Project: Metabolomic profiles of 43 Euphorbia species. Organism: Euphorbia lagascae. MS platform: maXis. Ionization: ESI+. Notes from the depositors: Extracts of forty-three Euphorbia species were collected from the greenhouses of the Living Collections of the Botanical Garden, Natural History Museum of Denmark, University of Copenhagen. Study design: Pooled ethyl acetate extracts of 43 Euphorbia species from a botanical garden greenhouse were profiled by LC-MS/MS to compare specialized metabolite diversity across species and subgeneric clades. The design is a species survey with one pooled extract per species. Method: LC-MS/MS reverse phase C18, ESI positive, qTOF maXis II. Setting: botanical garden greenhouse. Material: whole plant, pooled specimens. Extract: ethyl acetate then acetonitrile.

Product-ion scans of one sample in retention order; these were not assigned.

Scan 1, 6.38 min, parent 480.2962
183.0413 470
287.1960 130
297.1883 211
315.1938 473
337.2704 368
403.2452 999
404.2432 82
445.2710 279
445.3753 132
463.3682 115

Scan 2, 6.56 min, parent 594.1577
105.0694 50
128.1174 207
129.1224 91
149.0210 38
173.1390 43
193.0507 75
199.1498 47
577.1336 999
578.1419 215
594.1565 38

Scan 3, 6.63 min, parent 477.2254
105.0350 305
267.1682 210
295.1744 439
313.1792 361
417.2072 999
435.2166 848
436.2212 192
441.3380 224
442.3358 254
477.2290 721

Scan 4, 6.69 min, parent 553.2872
88.0750 67
119.0862 64
267.1725 76
285.1815 85
295.1706 99
313.1818 168
345.1665 148
355.1889 870
373.1991 724
415.2084 999

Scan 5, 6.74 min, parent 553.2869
105.0688 34
249.1653 57
267.1726 66
285.1838 73
295.1674 69
313.1785 226
327.1957 43
355.1881 838
373.1997 759
415.2105 999

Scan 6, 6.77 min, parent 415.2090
119.0863 228
161.0951 110
267.1706 130
285.1859 62
313.1767 121
355.1900 983
356.1912 190
373.2013 999
374.2031 138
415.2094 361

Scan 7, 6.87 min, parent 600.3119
105.0317 292
197.1285 95
239.1806 135
253.1918 147
281.1900 999
282.1894 158
299.2014 389
341.2060 95
559.2284 469
560.2259 98

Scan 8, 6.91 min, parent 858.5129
105.0346 191
295.1726 109
322.2753 93
417.2060 279
435.2171 224
436.2205 67
477.2238 999
478.2255 128
537.2449 192
559.2316 44

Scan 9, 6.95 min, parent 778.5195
105.0335 104
242.2831 999
243.2848 115
249.1596 44
295.1704 127
417.2010 237
435.2172 175
477.2281 399
478.2302 67
778.5240 180

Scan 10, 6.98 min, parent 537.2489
105.0336 398
249.1639 119
267.1739 198
295.1688 292
313.1791 148
417.2057 999
418.2077 170
435.2171 862
436.2204 136
477.2269 503

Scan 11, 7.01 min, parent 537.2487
105.0332 516
249.1641 129
267.1745 263
295.1691 316
313.1795 153
417.2061 999
418.2087 192
435.2160 841
436.2188 139
477.2250 471

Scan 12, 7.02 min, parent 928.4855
105.0328 72
295.1707 74
417.2041 214
418.2056 32
435.2149 169
477.2263 999
478.2284 165
537.2446 243
538.2390 47

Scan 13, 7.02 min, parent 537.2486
105.0332 355
249.1631 102
267.1733 205
295.1688 272
313.1783 137
417.2062 999
418.2072 167
435.2168 847
436.2173 119
477.2262 501

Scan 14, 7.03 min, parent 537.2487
105.0332 429
249.1631 106
267.1743 211
295.1684 291
313.1792 145
417.2054 999
418.2089 190
435.2163 912
436.2191 161
477.2267 552

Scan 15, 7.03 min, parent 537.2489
105.0331 291
267.1734 154
295.1687 209
313.1793 102
417.2057 999
418.2077 141
435.2169 959
436.2196 133
477.2265 675
478.2307 94

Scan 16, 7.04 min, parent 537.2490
105.0336 256
267.1745 156
295.1685 204
313.1799 107
417.2065 999
418.2079 145
435.2174 898
436.2183 133
477.2273 619
478.2299 111

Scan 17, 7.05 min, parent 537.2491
105.0329 257
267.1741 160
295.1686 232
313.1796 100
417.2068 999
418.2084 148
435.2170 908
436.2186 132
477.2278 634
478.2296 101

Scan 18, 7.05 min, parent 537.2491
105.0333 260
249.1632 88
267.1740 158
295.1701 243
313.1785 122
417.2065 999
418.2080 161
435.2162 849
436.2189 149
477.2272 563

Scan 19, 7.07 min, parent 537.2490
105.0330 270
267.1742 160
295.1689 227
313.1793 120
417.2066 999
418.2097 158
435.2172 980
436.2195 143
477.2272 718
478.2295 102

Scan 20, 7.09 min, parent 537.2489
105.0334 197
267.1737 145
295.1690 236
313.1787 106
417.2060 999
418.2077 160
435.2165 892
436.2194 136
477.2271 653
478.2290 103

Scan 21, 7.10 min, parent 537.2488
105.0334 500
249.1628 120
267.1736 225
295.1687 275
313.1802 164
417.2057 999
418.2085 157
435.2162 753
436.2184 149
477.2264 450

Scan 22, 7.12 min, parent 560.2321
105.0333 40
191.1079 21
249.1672 20
317.1586 32
439.1879 82
440.1850 38
499.2079 190
500.2075 96
505.4147 21
560.2322 999

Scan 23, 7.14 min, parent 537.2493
105.0338 510
249.1633 124
267.1732 225
295.1682 296
313.1815 175
417.2063 999
418.2089 173
435.2169 817
436.2204 130
477.2273 454

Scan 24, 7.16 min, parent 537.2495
105.0338 256
249.1648 94
267.1747 167
295.1695 260
313.1791 118
417.2075 999
418.2105 163
435.2183 829
436.2203 135
477.2285 564

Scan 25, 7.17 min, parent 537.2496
105.0337 227
267.1738 137
295.1701 188
313.1797 92
417.2075 999
418.2094 153
435.2185 872
436.2192 113
477.2294 689
478.2316 88

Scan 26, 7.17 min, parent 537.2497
105.0336 254
267.1744 151
295.1692 207
313.1801 103
417.2078 999
418.2090 160
435.2184 988
436.2198 136
477.2292 759
478.2332 95

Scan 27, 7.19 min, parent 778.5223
105.0345 123
242.2838 999
243.2855 125
295.1690 85
417.2071 130
435.2177 104
477.2250 411
478.2252 54
778.5232 236

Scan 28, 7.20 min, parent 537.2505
105.0335 171
267.1746 124
295.1691 194
313.1803 88
417.2082 999
418.2102 139
435.2182 846
436.2206 114
477.2290 605
478.2307 78

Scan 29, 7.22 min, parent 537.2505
105.0336 377
249.1631 95
267.1744 166
295.1693 233
313.1801 120
417.2066 999
418.2079 150
435.2166 815
436.2200 131
477.2270 478

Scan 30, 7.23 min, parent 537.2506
105.0337 242
267.1742 141
295.1694 185
313.1797 100
417.2068 999
418.2082 133
435.2175 879
436.2201 136
477.2283 663
478.2304 88

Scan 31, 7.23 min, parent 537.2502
105.0336 246
267.1743 141
295.1686 190
313.1789 110
417.2072 999
418.2089 137
435.2174 901
436.2188 122
477.2280 681
478.2314 85

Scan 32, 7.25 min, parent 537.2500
105.0334 209
267.1743 143
295.1687 211
313.1784 106
417.2068 999
418.2089 148
435.2176 916
436.2193 127
477.2281 690
478.2297 102

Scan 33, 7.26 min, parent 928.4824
105.0335 75
295.1684 92
417.2030 187
435.2174 174
477.2258 999
478.2292 181
537.2454 196
538.2499 55

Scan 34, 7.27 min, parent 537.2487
105.0333 380
249.1627 102
267.1750 237
295.1691 289
313.1800 147
417.2066 999
418.2090 168
435.2175 795
436.2186 129
477.2273 431

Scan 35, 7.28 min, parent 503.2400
83.0500 109
128.1178 165
131.0489 154
161.0944 87
201.1269 613
261.1475 354
295.1693 282
313.1789 999
355.1895 425
356.1935 100

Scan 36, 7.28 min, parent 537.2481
105.0330 439
249.1627 138
267.1733 197
295.1683 348
313.1779 117
417.2050 999
418.2094 162
435.2166 894
436.2160 132
477.2262 504

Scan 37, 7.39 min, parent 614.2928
105.0359 122
161.0950 226
197.1324 157
211.1469 489
225.1288 321
239.1814 295
267.1736 999
285.1862 430
295.1704 109
313.1762 199

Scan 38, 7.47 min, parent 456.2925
127.0402 151
128.1174 43
183.1004 60
200.1243 124
266.1376 144
340.2125 123
382.2213 999
383.2250 122
439.3595 198
456.2950 494

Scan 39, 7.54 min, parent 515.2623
223.1084 432
263.1421 370
265.1614 849
275.1447 282
281.1492 266
283.1701 611
293.1512 999
311.1609 567
381.2017 423
515.2664 516

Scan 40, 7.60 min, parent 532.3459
89.0601 72
109.1046 43
133.0853 203
177.1118 51
239.1505 110
435.3674 999
436.3675 160
452.3915 297
453.4026 49
497.3596 47

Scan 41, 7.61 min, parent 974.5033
105.0329 148
251.1791 41
253.1940 82
297.1834 234
401.2094 308
402.2148 45
419.2216 999
420.2223 197
479.2409 553
480.2455 94

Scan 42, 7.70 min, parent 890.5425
121.0992 645
149.1326 810
159.1159 553
227.1288 563
229.1421 999
233.1510 539
261.2197 581
267.1582 639
335.2552 857
890.5455 936

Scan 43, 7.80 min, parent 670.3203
124.0392 999
131.0518 190
251.1808 362
279.1740 944
280.1752 221
297.1871 674
364.2794 218
427.2408 330
550.2820 223
670.3270 565

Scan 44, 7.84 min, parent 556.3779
105.0711 999
107.0862 636
121.1024 751
133.1010 748
135.0799 633
269.1813 641
297.1786 666
436.2162 647
479.2336 748
556.3836 786

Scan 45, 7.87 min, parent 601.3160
105.0338 141
197.1318 243
211.1484 161
239.1781 288
253.1938 447
254.1981 160
281.1888 999
282.1920 434
299.1980 500
300.2024 155

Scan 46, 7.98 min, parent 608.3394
83.0497 460
161.0981 147
173.1337 204
269.1908 287
273.1458 144
279.1717 239
297.1855 999
315.1931 170
397.2360 348
531.2936 902

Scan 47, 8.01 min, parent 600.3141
105.0329 257
185.0966 114
197.1336 389
211.1477 423
225.1277 194
239.1779 217
253.1950 619
281.1898 999
282.1941 135
299.1992 449

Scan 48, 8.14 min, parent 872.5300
81.0706 657
91.0545 749
133.0989 729
147.1159 868
229.1437 726
233.1552 662
259.2045 999
275.2011 777
333.2380 946
349.2409 913

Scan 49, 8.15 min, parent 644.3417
105.0331 124
197.1322 68
209.1322 118
265.1952 757
266.1990 85
283.2050 378
325.2160 999
326.2197 130
343.2260 86
387.2301 68

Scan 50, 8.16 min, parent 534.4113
107.0818 52
135.1162 46
165.1274 89
249.1865 90
321.2391 135
403.3349 82
421.3467 310
439.3587 245
499.3759 999
500.3775 165

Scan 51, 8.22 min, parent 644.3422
105.0330 89
121.1012 49
209.1326 101
265.1954 655
266.1987 79
283.2057 366
325.2171 999
326.2203 137
343.2257 88
387.2308 69

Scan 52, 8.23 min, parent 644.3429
105.0327 118
121.1008 63
209.1331 112
265.1956 680
266.1984 74
283.2050 344
325.2167 999
326.2199 125
343.2281 85
387.2311 61

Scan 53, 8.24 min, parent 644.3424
105.0332 106
197.1322 64
209.1324 129
265.1954 713
266.1985 89
283.2057 357
325.2167 999
326.2196 130
343.2261 78
387.2299 62

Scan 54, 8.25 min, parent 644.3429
105.0324 94
197.1332 54
209.1323 124
265.1954 665
266.1987 85
283.2053 357
325.2161 999
326.2182 139
343.2263 75
387.2305 59

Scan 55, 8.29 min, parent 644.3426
105.0329 147
121.1011 76
209.1319 146
265.1951 769
266.1988 79
283.2045 371
325.2159 999
326.2185 129
343.2253 102
387.2297 63

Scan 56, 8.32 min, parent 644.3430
105.0329 75
121.1005 51
209.1319 106
265.1951 649
266.1983 74
283.2057 355
325.2157 999
326.2177 128
343.2261 96
387.2289 67

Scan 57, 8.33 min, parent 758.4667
193.1239 88
261.2200 110
267.1556 112
301.1639 999
302.1651 96
335.2586 803
527.3718 76
561.3748 747
562.3812 164
579.3853 135

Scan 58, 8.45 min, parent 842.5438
184.0735 999
229.1462 63
269.1778 88
335.2533 298
349.2387 60
489.3528 74
529.3856 129
609.4420 67
627.4631 141
824.5026 84

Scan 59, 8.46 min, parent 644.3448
105.0334 126
121.1009 72
209.1320 111
265.1951 667
266.1983 62
283.2059 358
325.2168 999
326.2190 120
343.2255 74
387.2291 53

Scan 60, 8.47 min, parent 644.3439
105.0329 69
121.1012 34
209.1328 80
265.1949 548
266.1975 62
283.2054 288
325.2164 999
326.2180 107
343.2260 77
387.2300 59

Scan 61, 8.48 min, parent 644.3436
105.0333 104
197.1323 61
209.1326 119
265.1947 705
266.1972 81
283.2057 358
325.2168 999
326.2197 132
343.2255 80
387.2311 60

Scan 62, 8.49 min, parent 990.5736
91.0552 703
109.1007 557
119.0860 547
131.0853 718
145.1008 762
151.0778 879
161.0964 560
191.1061 625
229.1202 634
990.5831 999

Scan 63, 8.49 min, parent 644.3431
105.0334 142
121.1020 87
197.1310 78
209.1333 154
265.1950 834
266.1989 94
283.2054 388
325.2169 999
326.2189 92
343.2266 75

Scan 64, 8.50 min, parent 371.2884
155.1072 114
182.1179 999
183.1209 100
200.1276 58
242.1357 43

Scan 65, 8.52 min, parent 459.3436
159.1174 118
209.1414 111
287.1996 100
296.1744 116
399.2888 153
425.3454 122
441.3329 131
441.3695 140
443.3440 139
459.3438 999

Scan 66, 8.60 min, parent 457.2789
135.0796 87
181.1239 45
208.1321 187
226.1432 147
268.1538 221
277.1625 78
295.1717 999
296.1758 124
397.3091 54
439.3548 116

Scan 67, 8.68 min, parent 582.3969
81.0718 729
95.0856 934
121.1005 710
131.0852 681
135.1164 570
145.1014 999
187.1468 960
229.1969 614
255.1490 566
255.2106 899

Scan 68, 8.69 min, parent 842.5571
184.0731 330
229.1431 227
269.1736 289
335.2569 999
349.2401 288
367.2522 248
529.3862 452
569.4186 410
609.4483 287
627.4612 414

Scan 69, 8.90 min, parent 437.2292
107.0834 112
133.0861 108
239.1467 243
269.1882 121
279.1772 95
297.1854 498
298.1857 108
315.1946 999
316.1969 145
421.3521 357

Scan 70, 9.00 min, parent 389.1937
225.1254 95
265.1602 133
267.1370 141
275.1413 93
283.1671 151
293.1523 359
311.1638 999
312.1633 143
329.1741 502
389.1918 148

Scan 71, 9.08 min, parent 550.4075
123.0804 530
181.1230 507
191.1780 684
201.1631 410
203.1796 409
207.1370 458
269.2250 594
379.2962 337
397.3088 999
499.3770 406

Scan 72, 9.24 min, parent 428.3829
92.0572 709
95.0848 982
127.1118 752
149.1350 683
179.1409 794
203.1761 777
375.3196 700
410.3070 939
410.3459 999
411.3243 905

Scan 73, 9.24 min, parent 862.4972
125.0957 56
185.0380 51
315.0949 55
372.1717 44
373.1126 47
513.2373 51
663.3706 63
815.4395 58
816.4578 93
862.4964 999

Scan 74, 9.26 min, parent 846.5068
133.1013 47
184.0728 484
185.0795 121
201.0465 52
295.1684 93
313.1822 65
760.4321 49
799.4800 61
828.4802 52
846.5005 999

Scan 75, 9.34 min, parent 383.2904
121.0989 73
148.1114 48
149.0964 49
167.1056 147
176.1077 231
194.1174 999
195.1184 62
212.1281 856
254.1357 150
324.2552 122

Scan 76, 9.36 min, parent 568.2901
209.0412 55
463.2469 63
491.2415 999
492.2419 229
551.2620 282
552.2648 62

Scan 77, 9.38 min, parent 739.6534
142.1589 467
175.1469 135
193.1591 112
210.1834 396
212.1995 193
319.2986 189
335.2935 185
336.3248 999
337.3284 154
352.3209 217

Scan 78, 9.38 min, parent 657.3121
89.0634 706
133.0871 641
177.1122 346
334.1665 679
352.1794 222
353.1994 159
394.1903 177
408.2338 217
459.2791 999
641.4885 221

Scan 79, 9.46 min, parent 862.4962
315.0968 43
624.3373 45
665.3525 43
666.3692 46
735.3821 56
775.4224 57
776.4277 62
815.4562 41
816.4516 111
862.4966 999

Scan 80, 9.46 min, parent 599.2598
105.0331 381
161.0946 178
267.1749 226
295.1686 171
313.1789 170
417.2050 999
418.2030 110
435.2160 586
436.2130 126
477.2205 197

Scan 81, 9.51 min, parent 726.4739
91.0544 653
93.0703 561
95.0876 610
107.0858 621
119.0854 916
133.0975 602
147.1162 999
173.1322 571
259.2062 610
333.2381 772

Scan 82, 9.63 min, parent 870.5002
257.1893 131
275.1981 472
335.2578 999
336.2590 136
349.2364 649
561.2752 131
575.2518 108
609.4478 730
610.4565 149
627.4597 258

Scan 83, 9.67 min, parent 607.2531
81.0701 39
105.0665 19
109.1001 29
161.1330 24
409.3544 17
547.2387 133
547.2976 29
548.2380 38
579.2642 16
607.2562 999

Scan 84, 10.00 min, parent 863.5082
109.0987 65
145.1100 43
149.1289 45
175.1568 48
513.2174 68
656.3494 45
704.4169 72
705.4091 57
775.4249 71
863.5096 999

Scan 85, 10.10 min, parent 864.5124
93.0673 113
109.1035 79
133.1009 94
151.1067 65
181.1203 66
245.1458 65
301.0881 89
425.2406 69
587.4818 82
864.5125 999

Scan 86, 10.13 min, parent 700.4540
165.1266 182
241.1427 999
242.1446 89
263.2339 128
295.1689 262
337.2707 386
338.2739 64
503.3731 670
504.3747 87
521.3741 112

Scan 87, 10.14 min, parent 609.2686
105.0719 26
161.1302 23
163.1110 18
171.1087 24
467.3760 26
493.3799 25
495.4043 158
591.2723 44
592.2726 24
609.2689 999

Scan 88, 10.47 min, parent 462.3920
133.0672 110
133.1012 90
247.2423 128
301.2540 112
409.3458 351
427.3561 999
428.3604 120
445.3673 410
446.3646 97
462.3860 104

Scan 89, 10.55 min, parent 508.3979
105.0694 772
107.0854 959
109.1007 951
119.0842 921
133.1020 743
135.1169 999
149.1329 802
177.1610 758
187.1488 864
508.4014 905

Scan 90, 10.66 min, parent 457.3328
161.1319 43
191.1428 40
255.2113 39
379.3014 44
397.3083 999
398.3110 183
421.3445 75
439.3531 324
440.3581 101
457.3307 394

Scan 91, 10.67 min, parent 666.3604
107.0857 117
201.1280 269
275.1427 124
293.1548 703
294.1565 84
311.1640 751
353.1734 999
354.1762 138
371.1844 141
431.2032 300

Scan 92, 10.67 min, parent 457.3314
95.0866 34
165.1293 38
175.1475 34
215.1794 38
379.2982 54
397.3084 999
398.3140 214
421.3447 81
439.3553 322
440.3562 92

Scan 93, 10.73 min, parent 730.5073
95.0876 743
109.0986 658
119.0843 999
121.0987 639
135.1156 665
139.1140 600
173.1217 818
187.1471 593
337.2675 818
611.4635 688

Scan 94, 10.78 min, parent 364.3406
71.0823 55
89.0602 223
127.1460 35
133.0845 252
151.0957 999
152.0993 46
191.1726 37
251.0885 46
347.3139 690
348.3150 106

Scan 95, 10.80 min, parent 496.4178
89.0594 349
133.0846 245
177.1135 203
283.1740 238
285.2794 155
437.3374 80
461.3595 156
479.3919 999
480.3934 151
496.4194 604

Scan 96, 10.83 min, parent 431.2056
159.0826 69
265.1584 84
267.1358 101
293.1503 217
311.1623 999
312.1681 149
329.1796 77
335.1595 64
371.1799 94
431.2004 69

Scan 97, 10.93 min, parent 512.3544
91.0542 761
127.0394 135
200.1270 155
224.1070 100
326.1612 123
380.1157 215
382.2211 573
438.2851 770
439.2890 102
512.3569 999

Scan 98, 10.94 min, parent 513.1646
91.0543 999
200.1277 94
224.1090 173
326.1586 77
380.1146 194
382.2201 251
383.2231 103
438.2851 376
439.2860 122
513.1653 88

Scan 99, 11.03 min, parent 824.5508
229.1419 302
261.2218 137
275.1990 242
335.2565 999
349.2352 305
489.3552 371
529.3787 124
609.4498 404
627.4627 350
628.4608 141

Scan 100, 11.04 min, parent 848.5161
257.1946 113
275.2000 503
313.2720 999
314.2722 134
349.2373 613
539.2868 107
587.4631 526
588.4667 111
605.4815 171
813.4762 93

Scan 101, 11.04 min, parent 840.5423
171.1087 92
261.2210 94
269.1748 148
304.2628 999
305.2655 145
335.2525 362
341.2272 105
349.2365 111
439.3012 160
609.4482 158

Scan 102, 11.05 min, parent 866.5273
217.1584 140
259.2050 409
275.1992 236
313.2727 999
333.2408 400
349.2362 266
539.2840 131
571.4692 136
589.4832 285
815.4910 227

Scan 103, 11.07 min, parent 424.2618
105.0700 999
149.0235 230
167.0343 167
191.1781 88
225.1268 158
279.1568 71
301.1576 236
329.1917 87
389.2655 110
424.2621 312

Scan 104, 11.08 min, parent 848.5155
257.1907 126
275.2007 546
313.2727 999
314.2740 113
349.2370 929
539.2848 120
575.2468 129
587.4658 669
588.4664 203
605.4750 240

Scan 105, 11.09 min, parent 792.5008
311.2564 407
465.3562 103
505.3842 258
527.4094 112
545.4204 316
569.4541 999
570.4601 209
585.4460 466
586.4405 112
699.4178 103

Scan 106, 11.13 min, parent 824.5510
229.1423 350
261.2190 166
275.1991 173
335.2568 999
349.2368 330
489.3563 442
529.3883 180
569.4175 150
609.4478 383
627.4586 238

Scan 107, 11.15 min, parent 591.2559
157.1025 13
173.1336 16
203.1782 10
229.1936 12
285.1342 10
393.3535 16
411.3588 45
531.2297 17
531.2443 14
591.2575 999

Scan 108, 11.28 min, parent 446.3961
163.1476 78
175.1475 55
189.1629 67
191.1787 180
203.1790 98
411.3598 597
412.3269 56
412.3631 137
429.3719 999
430.3741 236

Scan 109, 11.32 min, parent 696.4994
121.1020 679
133.1001 523
173.1337 609
227.1292 504
259.2020 667
269.1777 499
275.2009 999
335.2530 658
349.2352 793
627.4631 710

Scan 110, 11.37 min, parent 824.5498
269.1745 362
275.2003 201
335.2577 999
336.2613 135
349.2367 348
529.3871 613
530.3919 125
569.4193 207
609.4491 338
627.4607 257

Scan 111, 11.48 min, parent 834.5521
95.0851 94
227.1277 106
229.1469 142
273.1854 152
313.2706 999
314.2734 140
347.2208 148
467.3683 300
507.4110 137
834.5554 133

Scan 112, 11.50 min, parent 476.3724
191.1794 440
192.1825 43
195.1376 40
207.1366 39
209.1528 94
399.3247 999
400.3273 163
459.3463 403
460.3481 73
476.3725 71

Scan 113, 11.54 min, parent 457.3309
175.1480 44
379.2965 56
397.3082 999
398.3123 201
439.3195 54
439.3538 51
457.3334 273

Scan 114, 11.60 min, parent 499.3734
236.1282 451
254.1384 579
310.1993 999
311.2050 112
366.2623 114
422.3235 191
439.3537 127
481.3656 110
482.3497 113
499.3723 250

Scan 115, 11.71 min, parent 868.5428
149.1346 186
261.2202 662
277.2185 203
313.2726 999
314.2700 175
335.2563 489
351.2491 202
507.4016 434
561.2656 155
591.4971 381

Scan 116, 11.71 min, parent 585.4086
234.1484 102
235.1318 55
262.1435 140
280.1535 999
281.1528 166
298.1673 111
322.1626 60
336.2140 197
354.2257 234
396.2368 210

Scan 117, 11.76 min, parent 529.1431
91.0539 999
92.0564 34
123.0245 57
152.9823 273
181.1027 30
240.0822 373
272.0562 474
273.0528 38
332.0193 47
380.1042 34

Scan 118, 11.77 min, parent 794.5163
313.2666 171
467.3738 364
505.3849 418
506.3938 125
507.4077 168
571.4709 999
572.4702 228
587.4643 449
588.4694 155
659.3930 190
